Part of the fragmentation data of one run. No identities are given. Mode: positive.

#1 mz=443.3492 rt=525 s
strong (>30%): 441.3482 443.3495
medium (5-30%): 99.0567 109.1025 123.1193 135.0792 135.1209 136.0711 138.0423 139.1154 145.1083 149.1324 153.0515 163.0819 164.0746 165.0474 165.0858 189.0234 189.0453 193.1917 237.1054 239.9333 284.1722 299.1161 311.3730 335.2497 373.1354 429.2635

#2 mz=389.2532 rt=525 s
strong (>30%): 389.2531
medium (5-30%): 97.0622 115.0864 133.0997 151.0734 152.1615 169.0474 170.0737 179.0983 179.1448 181.1632 195.1107 212.8847 234.1907 242.1674 257.2623 261.1331 271.1232 279.1552 285.1427 293.1328 294.2209 327.2804 329.2529 344.2005 347.1682 387.3001 387.7272

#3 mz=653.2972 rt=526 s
strong (>30%): 159.9706 174.9410 175.0331 177.1248 183.0648 211.1372 327.1616 339.2849 352.1777 364.2541 396.2758 403.2740 441.1507 444.2369 456.3058 478.2995 479.2446 566.2878 567.2593 567.2932 590.4077 650.3643 650.4226 650.5063 651.2394 651.4185 651.6135 653.2944

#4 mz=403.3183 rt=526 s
strong (>30%): 111.0255 121.0591 123.0800 123.1153 149.0984 163.1073 192.2467 193.0838 203.0548 220.9277 224.2146 225.1693 238.1117 242.1427 257.1219 281.1240 291.2277 293.2419 301.2161 303.1467 318.1668 331.2132 331.2639 347.2276 352.1590 357.2118 359.2535 401.3035

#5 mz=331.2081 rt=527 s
strong (>30%): 102.9531 123.1176 136.1130 148.9892 152.0954 152.9680 177.1302 247.0798 255.1155 331.2077
medium (5-30%): 106.9739 115.0374 121.0330 158.1109 167.0377 187.0204 209.0977 219.0534 229.8647 263.1183 267.1108 269.2652 296.1258 311.3066 312.3117 316.3025 329.1991

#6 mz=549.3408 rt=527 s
strong (>30%): 179.1065 225.0737 547.3557 547.4314 549.3407
medium (5-30%): 88.9979 112.0050 139.1084 153.0960 175.1544 209.0710 237.0750 262.1571 323.2104 334.9003 385.2625 397.7657 433.2649 434.2598 439.2403 447.3948 481.2863 486.3163 489.3257 493.2847 497.3954 513.7967 546.3455

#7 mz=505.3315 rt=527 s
strong (>30%): 165.1652 175.1070 182.0968 193.1559 205.0794 245.1751 256.2516 277.1440 291.1635 305.1915 317.2234 352.3190 354.1969 370.3251 401.2266 445.3233 445.3671 484.2513 487.2209 503.3150 503.3527 503.4075 505.3325
medium (5-30%): 123.0429 253.1103 279.1535 377.2686 503.5041

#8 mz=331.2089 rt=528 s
strong (>30%): 331.2092
medium (5-30%): 58.9178 95.0842 107.0913 121.1053 124.0801 133.1031 135.1177 146.0377 167.0660 185.2039 204.1115 221.1469 222.1959 225.1576 233.1444 245.9486 253.8233 274.0349 275.1727 277.9232 285.2304 304.2118 328.2248 329.1888
weak (<5%): 56.0488 223.1581

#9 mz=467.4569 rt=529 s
strong (>30%): 449.4475 450.4427
medium (5-30%): 95.0880 100.1133 107.0850 113.0670 129.1229 181.1686 196.2105 208.1678 225.1962 239.2102 240.2233 242.2844 270.2882 280.2989 405.4193 406.4356 407.4558 432.4189 433.4178 443.0046 450.5222 451.4383 451.4665 452.4461 464.2841 467.4592

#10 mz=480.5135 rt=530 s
strong (>30%): 480.5121
medium (5-30%): 109.1012 125.0930 167.0993 183.0594 184.0139 197.1148 211.1980 226.0688 238.1763 252.1263 254.2822 258.2773 286.8830 304.1630 315.1494 332.2759 336.3293 347.2685 349.2965 350.1749 366.2131 393.2650 399.3110 434.3009 447.2120 464.5242 465.5151

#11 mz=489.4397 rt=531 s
strong (>30%): 193.0782 487.3720 489.4399
medium (5-30%): 111.0821 123.0821 124.0866 129.0934 218.9139 220.9320 232.0725 237.1206 251.0938 271.3099 275.1294 275.1558 310.1519 362.2738 367.2229 377.1935 401.2580 419.1874 431.3465 432.3673 460.4016 473.2721 486.4972 487.2807 487.3311

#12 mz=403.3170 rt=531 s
strong (>30%): 47.9995 113.0584 132.0522 135.1116 149.0959 159.1259 164.0771 199.0952 213.1024 223.7439 226.9557 233.1106 246.8699 252.0977 255.1596 264.1974 265.1137 279.1950 292.2236 293.1839 313.1877 335.1913 344.2779 349.1289 376.3061 381.0739 396.7893 403.3167

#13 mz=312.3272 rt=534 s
strong (>30%): 312.3264
medium (5-30%): 83.9695 91.0618 95.0919 99.0428 109.1046 111.0465 113.0246 116.1157 119.9732 125.0596 128.0689 131.0387 133.0674 137.1295 139.0098 139.1130 149.1276 163.1149 164.1129 177.0533 181.1203 196.1714 200.1526 201.0801 203.1485 234.8491 241.2021

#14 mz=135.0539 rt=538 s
strong (>30%): 108.0696 120.0807 121.0906
medium (5-30%): 106.0645 120.0974

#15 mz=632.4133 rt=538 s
strong (>30%): 629.2683 630.2853 630.4834 632.4127
medium (5-30%): 117.0913 159.0655 169.0472 214.2515 223.0953 226.9518 233.0826 254.0575 290.1178 293.1685 305.0936 333.2771 401.3415 438.2872 460.2722 460.3377 529.3451 563.3716 570.4324 572.3935 575.3724 629.4124 630.3964 630.4478

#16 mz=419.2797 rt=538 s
strong (>30%): 95.0976 109.1107 231.1062 233.1153 240.1551 261.1168 291.2285 297.1913 343.1895 359.2584 379.2459 381.8122 401.2991 416.8229 417.3798 419.2758
medium (5-30%): 140.1147 148.0914 149.0205 155.0672 165.1647 198.1302 217.0867 221.1109 265.1654 287.2014 307.1114 357.2340

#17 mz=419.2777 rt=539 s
strong (>30%): 151.1442 373.2657 419.2801
medium (5-30%): 111.0023 123.1151 124.9972 137.1340 171.0586 183.0565 203.1539 225.0347 231.0275 241.1585 247.1731 249.1138 275.1325 275.1952 293.1393 297.1638 303.1186 309.1255 331.1911 335.2238 353.2276 366.3078 401.1141 417.3182 417.3756

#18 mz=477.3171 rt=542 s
strong (>30%): 365.1918 375.2605 475.2992 477.3175
medium (5-30%): 86.0356 116.0534 118.0473 123.0799 124.1221 149.0668 149.1299 151.1467 153.0505 189.1300 192.1115 267.1267 275.1954 319.1579 327.1111 343.2299 373.2930 403.2779 410.2704 416.4088 417.2595 474.3726 474.4029 475.3755

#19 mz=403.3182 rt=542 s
strong (>30%): 120.9956 136.1175 137.1341 161.0069 163.0742 175.2200 249.1454 255.1564 261.1619 269.0983 273.1588 277.1369 307.1866 317.2053 319.1579 331.2052 332.1954 332.2426 335.2277 341.1571 341.2380 347.1755 359.2986 371.2155 387.2452 391.2622 401.3257 403.3214

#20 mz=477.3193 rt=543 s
strong (>30%): 153.0552 365.1940 477.3158
medium (5-30%): 109.1004 118.0473 123.1166 136.0502 136.1245 137.0595 144.0767 149.1470 173.1240 225.1812 229.0655 237.1145 253.0688 256.2665 333.2083 337.2057 366.1978 367.1962 387.3196 402.3272 416.3276 417.2807 475.2804 475.3434 475.3798

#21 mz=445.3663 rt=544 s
strong (>30%): 445.3705
medium (5-30%): 101.0614 110.1068 119.0919 123.1108 130.1585 164.1230 177.1724 191.1032 203.1257 233.1106 236.9797 259.1107 353.1644 360.2614 361.2397 365.2233 379.1648 385.3246 386.9789 387.2791 389.2673 390.3023 396.3256 425.2934 430.2908 443.2437 443.3481

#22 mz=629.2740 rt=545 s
strong (>30%): 629.2719
medium (5-30%): 99.0784 135.1170 165.0831 196.0710 235.1632 248.1261 256.1207 266.1403 277.1818 283.1169 284.1558 293.1719 309.3112 335.2204 351.2407 356.0710 400.3296 460.1839 460.2549 461.2733 477.3249 489.4237 563.3696 587.4567 627.2292 627.4432 627.5383

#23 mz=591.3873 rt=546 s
strong (>30%): 591.3864
medium (5-30%): 133.0858 151.1101 161.1307 165.0883 175.1543 207.1766 220.1060 266.2492 323.1552 341.0470 348.2223 349.2630 421.2806 447.3383 449.2472 459.3775 471.3173 479.2587 536.3427 540.5084 554.8729 571.4460 588.4595 589.2239 589.3535 589.4073 589.4403

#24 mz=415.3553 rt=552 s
strong (>30%): 99.0448 107.0915 131.0023 139.0755 141.9822 148.1184 153.0811 161.1357 171.0042 177.1672 189.0124 207.0076 213.0241 223.0925 246.1294 247.1296 249.1864 275.1592 284.2327 289.1189 289.2238 347.2054 361.2103 405.2188 413.2095 413.2698 413.3204 415.3562

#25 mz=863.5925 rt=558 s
strong (>30%): 495.2966 496.2991
medium (5-30%): 195.1077 226.9557 263.2146 286.3165 304.2354 311.3375 313.1487 334.6738 358.7440 367.2112 391.2812 392.2795 394.2517 395.2087 413.2809 438.5048 439.5114 473.3843 475.3593 479.3355 497.3006 522.5577 522.5941 526.9802 560.8610 860.5483

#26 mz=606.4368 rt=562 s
strong (>30%): 235.1343 258.1437 276.1566 323.1649 336.1823 364.1731 434.2906 435.2908 494.3152 603.4354 603.4885 604.4648 606.4327
medium (5-30%): 109.1233 145.1035 157.1013 170.1308 179.1863 188.1051 197.1120 200.9475 266.1031 268.1166 321.3129 322.1645 501.3883 586.4685 603.3848

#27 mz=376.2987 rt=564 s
strong (>30%): 95.0861 111.0024 125.0997 151.1492 165.0883 167.1018 187.0719 207.1653 209.1176 229.1228 236.0920 237.1023 239.0062 261.1395 279.1917 289.2610 307.1588 317.1026 317.1735 319.1917 321.1808 347.2164 350.2158 359.2592 361.2669 374.2473 374.3128 374.3864

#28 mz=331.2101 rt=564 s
strong (>30%): 187.0854 217.1572 229.1106 329.2005 331.2117
medium (5-30%): 57.0056 100.0734 115.0031 127.0752 129.0889 146.1097 151.1614 196.1211 203.1030 248.0941 249.2271 263.1179 275.1635 287.1222 315.2162 329.1661 329.2672
weak (<5%): 110.0065

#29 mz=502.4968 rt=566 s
strong (>30%): 109.1066 149.0919 161.0953 163.0311 206.0551 223.0884 235.1023 249.0732 259.1685 275.1328 292.0774 293.2623 303.1398 323.2566 328.1703 335.2205 349.2778 363.3013 373.3431 379.2695 384.3524 433.3432 457.4105 486.4176 500.3929 500.4415 500.5165 502.5009

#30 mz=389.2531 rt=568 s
strong (>30%): 389.2474
medium (5-30%): 101.0675 122.0620 149.0266 149.1350 151.0735 159.1274 179.0638 213.1463 214.1499 217.1046 221.1196 229.9944 251.1256 257.1284 263.1537 289.1631 303.2301 314.2068 319.2401 331.2207 331.2787 341.1922 343.1750 343.2229 359.1180 387.2348 387.2691

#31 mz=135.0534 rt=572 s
strong (>30%): 106.0643 121.0906 122.0818
medium (5-30%): 120.0823 121.1358 122.1038 123.0601

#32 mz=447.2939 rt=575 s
strong (>30%): 445.3621 447.2913
medium (5-30%): 67.0314 95.0860 107.9641 123.0755 124.0866 137.0548 144.9332 149.0133 163.1530 171.0952 176.0377 179.0956 194.1166 209.0785 235.1357 247.1701 254.9402 352.9137 361.2516 389.2226 389.3119 392.3077 432.1547 442.6692 445.2550 445.2899

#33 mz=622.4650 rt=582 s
strong (>30%): 226.9493 619.3800 622.4651
medium (5-30%): 95.0850 135.1185 137.0572 193.0801 194.0835 216.9187 240.0844 243.1006 267.1528 308.1049 315.1492 341.2270 365.1435 377.2798 433.4136 446.2822 520.5795 551.2599 561.3661 578.2503 579.2634 593.2792 594.2708 619.5139 620.4084

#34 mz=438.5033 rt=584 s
strong (>30%): 438.5013
medium (5-30%): 55.0334 109.1024 123.0445 123.1152 135.1161 138.1196 149.1007 149.1323 165.1236 167.1069 184.9193 193.0809 225.8928 242.2849 244.9441 253.1536 253.2270 263.1566 286.9366 305.1805 307.1202 327.2657 365.1572 371.1616 378.2040 378.2621 422.4493

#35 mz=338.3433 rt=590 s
strong (>30%): 111.0830 338.3389
medium (5-30%): 107.0870 123.0799 129.0550 136.1151 140.9713 149.1348 152.1565 153.0934 165.0831 169.0991 177.0108 179.0450 184.1677 191.0619 191.1444 193.1584 195.0606 224.1192 226.1229 243.2836 279.1484 291.0442 291.1563 320.3288 321.1736 321.3270

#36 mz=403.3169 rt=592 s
strong (>30%): 91.9643 137.0550 139.0708 155.0674 193.0894 227.1569 229.1139 241.8425 255.1185 261.1879 269.0757 269.2782 277.1382 285.1361 289.1969 293.1364 309.1260 314.3056 317.2101 319.2258 334.2558 339.1825 345.2424 386.3061 387.2534 401.2305 401.2923 403.3199

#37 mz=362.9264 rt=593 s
strong (>30%): 158.9643 361.1572 361.1915 361.2293 361.2729
medium (5-30%): 147.8834 159.0632 165.1651 226.9049 226.9517 227.7962 234.1481 245.1936 251.1129 264.1781 265.1009 265.1786 283.6927 293.1208 303.1260 303.1534 303.1897 303.2161 305.2156 306.1447 311.0395 345.2030 361.2052

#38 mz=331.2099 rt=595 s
strong (>30%): 331.2086
medium (5-30%): 90.9175 123.0821 128.9488 135.1532 155.0970 180.1092 181.0881 207.1364 215.1324 229.1016 236.8817 240.2725 268.8405 271.1494 273.1489 275.1454 287.1559 329.1409 329.1950
weak (<5%): 151.1443 301.8312

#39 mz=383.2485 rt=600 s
strong (>30%): 315.2103 317.2094
medium (5-30%): 89.9399 91.9529 97.1035 130.9686 132.9657 145.1037 156.1401 161.0414 203.0849 217.1035 231.1184 233.1110 244.0981 245.1309 247.1338 257.1249 259.1475 273.1647 275.1734 316.2117 318.2153 340.3584 341.3673 342.2226 344.2210 383.2456

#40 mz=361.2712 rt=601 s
strong (>30%): 149.1304 158.9680 183.1191 195.0974 218.0916 221.1265 231.1010 317.1886 359.2144 361.2689
medium (5-30%): 90.9766 107.0853 125.0956 136.0761 153.0520 162.1357 163.0874 165.0862 179.1015 191.1010 205.1196 207.1112 225.1072 226.9534 303.1166 305.1573 307.1109 346.0465

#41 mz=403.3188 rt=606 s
strong (>30%): 125.1153 125.1309 126.1057 132.9871 137.0573 149.1276 161.1131 187.1074 188.9058 194.1057 213.1072 229.1952 233.0348 258.1858 311.1238 313.1975 319.1830 333.2158 335.2033 337.1255 340.3490 345.1967 349.1589 387.1553 401.1626 401.1971 401.2725 403.3165

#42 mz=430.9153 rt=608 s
strong (>30%): 158.9636 226.9505
medium (5-30%): 95.0881 123.0822 132.1644 163.1143 165.0903 177.0914 185.1199 207.0965 227.9465 235.0536 261.1911 275.2023 276.1904 289.2108 294.1732 319.2471 332.2574 361.2521 375.1530 389.2220 414.9240 428.3029 429.2554 429.2990 429.3366 429.3750

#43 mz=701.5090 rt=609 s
strong (>30%): 226.9531 699.5477 701.5104
medium (5-30%): 123.0889 125.0753 144.0721 181.0856 186.1123 215.1401 226.8870 289.1732 291.1599 294.9406 342.1617 361.2362 362.9283 363.9315 430.9118 457.2813 466.5354 485.2502 494.5615 574.2949 633.4221 643.5064 699.4111 699.6326 699.9767

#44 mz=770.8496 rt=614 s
strong (>30%): 158.9647 226.9507 362.9315 430.9144 494.5630 495.5682 767.5786
medium (5-30%): 161.1207 197.1959 215.1384 241.1126 242.9301 251.1666 294.9384 314.2138 333.1723 333.2377 337.1220 347.2241 422.2700 430.9622 461.2865 477.3644 496.5765 633.4271 637.2900 677.4351 768.5098

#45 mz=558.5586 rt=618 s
strong (>30%): 226.9501 558.5572
medium (5-30%): 99.0825 117.0899 137.0542 169.0836 198.1276 205.1647 216.9243 231.0126 261.1428 287.0380 293.1738 311.2782 315.1776 333.1285 348.1628 401.2502 420.3211 425.2032 454.4509 489.2786 499.4478 501.4628 520.5811 555.4587 555.8906 556.4671

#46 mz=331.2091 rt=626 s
strong (>30%): 331.2108
medium (5-30%): 109.0652 121.0987 124.0934 141.0896 168.0734 177.8727 186.1368 205.0879 207.1452 218.0882 230.1122 233.1139 240.2635 273.1492 275.1231 275.1760 276.1442 284.0618 284.1557 329.1015 329.1660

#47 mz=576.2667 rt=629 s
strong (>30%): 535.2435 536.2426 537.2426
medium (5-30%): 123.0427 153.0470 158.9782 226.9509 419.8488 492.5568 499.4648 501.4643 519.2114 538.2440 573.4151 573.4796 574.4266 574.4940
weak (<5%): 165.1680 167.0688 216.9248 224.2005 243.1818 247.1395 266.1783 289.1094 291.1642 433.3566 517.3932

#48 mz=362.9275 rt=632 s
strong (>30%): 158.9641 226.9491 361.1679 361.2280 361.2693
medium (5-30%): 153.0549 179.1225 180.9920 187.0857 209.0878 226.9021 229.0628 235.1269 265.1476 273.1677 273.1861 276.1376 289.2275 293.1674 304.1528 304.1875 317.6596 320.1405 321.1705 322.8562 347.1821 347.2206 360.2693

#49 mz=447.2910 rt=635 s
strong (>30%): 447.2925
medium (5-30%): 123.0403 149.0960 161.0196 193.0849 221.1174 223.0985 224.8768 255.1185 265.1009 266.2850 277.1405 288.7164 289.1799 290.1487 317.2091 333.2786 349.1924 359.2522 387.1671 389.2091 399.2321 413.2391 433.3227 445.2390 445.2868 445.3238 445.3643

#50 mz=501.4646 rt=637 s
strong (>30%): 501.4654
medium (5-30%): 90.9874 125.1099 133.0719 158.9634 178.0929 178.1726 193.0838 205.8608 226.9529 232.9071 251.1475 287.2032 325.1307 331.2603 348.1553 359.2836 375.2265 435.2569 441.2592 443.3513 481.0849 497.5679 498.4069 498.5811 499.3446 499.3841 499.4510

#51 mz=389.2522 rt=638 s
strong (>30%): 389.2502
medium (5-30%): 149.0279 173.8712 178.9838 193.0948 203.1030 207.1364 255.1240 267.0389 277.1426 299.1918 301.2126 322.1946 328.1811 329.1744 387.2057 387.2376 387.2817
weak (<5%): 110.0671 194.0890 198.9941 215.1207 221.8605 259.1556 275.1261 291.2378 301.1677 319.2220

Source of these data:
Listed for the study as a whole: Acropora, Porites
MS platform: maXis
Material: coral or algae tissue disc
Transect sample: E
Setting: Malden island
Extract: 70% methanol
Method: maXis qTOF positive mode
Data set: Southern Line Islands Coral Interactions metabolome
